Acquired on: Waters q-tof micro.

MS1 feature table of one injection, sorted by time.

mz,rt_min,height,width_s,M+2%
338.342,6.11,2.6e3,29,-
800.636,6.11,2.0e3,2,-
834.632,6.11,1.5e3,2,-
784.643,6.11,1.3e3,3,-
670.614,6.12,5.5e3,1,-
616.597,6.12,1.8e3,2,-
784.613,6.12,1.6e3,1,-
326.377,6.12,1.3e3,10,-
721.509,6.12,3.8e3,22,-
648.629,6.12,8.3e3,6,-
686.586,6.12,3.9e3,6,-
890.700,6.12,1.5e3,2,-
759.599,6.12,1.4e3,2,-
808.625,6.13,5.6e3,3,-
751.411,6.13,4.2e3,7,-
824.653,6.13,4.4e3,1,-
671.614,6.13,2.7e3,2,-
709.381,6.14,8.1e3,7,-
752.409,6.14,4.3e3,7,-
809.619,6.14,2.3e3,3,-
709.514,6.14,1.4e3,7,-
338.345,6.14,2.6e3,2,-
846.696,6.14,1.4e3,2,-
326.379,6.14,1.3e3,14,-
619.510,6.15,6.2e3,2,-
656.595,6.15,4.1e3,3,-
616.603,6.15,2.7e3,2,-
786.680,6.15,2.4e3,2,-
777.417,6.15,1.6e3,7,-
603.534,6.15,8.7e3,4,-
946.729,6.15,4.4e3,3,21
753.412,6.15,2.5e3,1,-
809.657,6.15,2.0e3,2,-
758.609,6.16,5.8e3,6,-
672.571,6.16,2.8e3,2,-
1048.776,6.16,2.0e3,2,-
634.612,6.16,1.4e3,2,-
563.541,6.16,3.8e3,3,-
581.551,6.16,3.2e3,4,-
564.538,6.16,1.5e3,2,-
921.716,6.17,8.1e3,3,-
313.275,6.17,8.2e3,5,-
593.492,6.17,5.7e3,2,13
789.614,6.17,1.7e3,6,-
753.431,6.17,1.7e3,1,-
772.660,6.17,1.3e3,2,-
537.525,6.17,9.7e3,2,7
555.534,6.17,4.6e3,2,-
622.614,6.17,1.5e3,2,-
667.616,6.17,1.4e3,2,-
644.600,6.17,1.3e3,2,-
687.534,6.18,4.0e3,4,-
672.563,6.18,3.3e3,2,-
922.717,6.18,2.8e3,3,-
1132.052,6.18,1.5e3,2,-
878.669,6.18,1.7e3,2,-
780.573,6.18,1.4e3,2,-
367.321,6.19,2.1e3,2,-
830.708,6.19,4.1e3,2,-
668.623,6.19,2.9e3,2,-
876.653,6.19,2.8e3,3,-
759.624,6.19,2.4e3,3,-
732.591,6.19,2.3e3,3,-
341.304,6.19,2.2e3,1,-
606.553,6.19,1.9e3,5,-
667.606,6.19,1.5e3,3,-
786.644,6.19,1.5e3,3,-
671.560,6.19,4.7e3,3,-
647.548,6.19,2.2e3,3,-
763.593,6.19,1.6e3,4,-
866.664,6.20,8.8e3,4,24
934.646,6.20,2.1e3,3,-
662.521,6.20,6.4e3,4,-
666.603,6.20,2.4e3,4,-
882.641,6.20,2.0e3,3,-
902.730,6.20,1.7e3,3,33
632.633,6.20,3.9e3,3,-
960.669,6.20,2.2e3,3,-
816.692,6.20,1.7e3,1,-
658.608,6.20,1.5e3,4,-
780.673,6.21,3.3e3,3,-
918.695,6.21,2.7e3,3,-
836.640,6.21,2.2e3,2,-
934.658,6.21,2.0e3,4,-
623.560,6.21,1.8e3,4,-
784.644,6.21,1.5e3,3,-
341.307,6.21,8.7e3,3,-
798.684,6.21,7.2e3,2,16
579.536,6.21,6.7e3,5,-
605.552,6.21,5.8e3,2,-
339.290,6.21,4.3e3,4,-
830.716,6.21,2.0e3,2,-
928.754,6.21,1.9e3,3,-
690.686,6.21,1.4e3,3,-
640.589,6.21,1.0e4,4,27
614.574,6.21,7.5e3,2,6
760.617,6.21,4.0e3,3,-
654.614,6.21,1.9e3,3,-
597.541,6.21,1.6e3,3,-
916.689,6.23,2.1e3,2,-
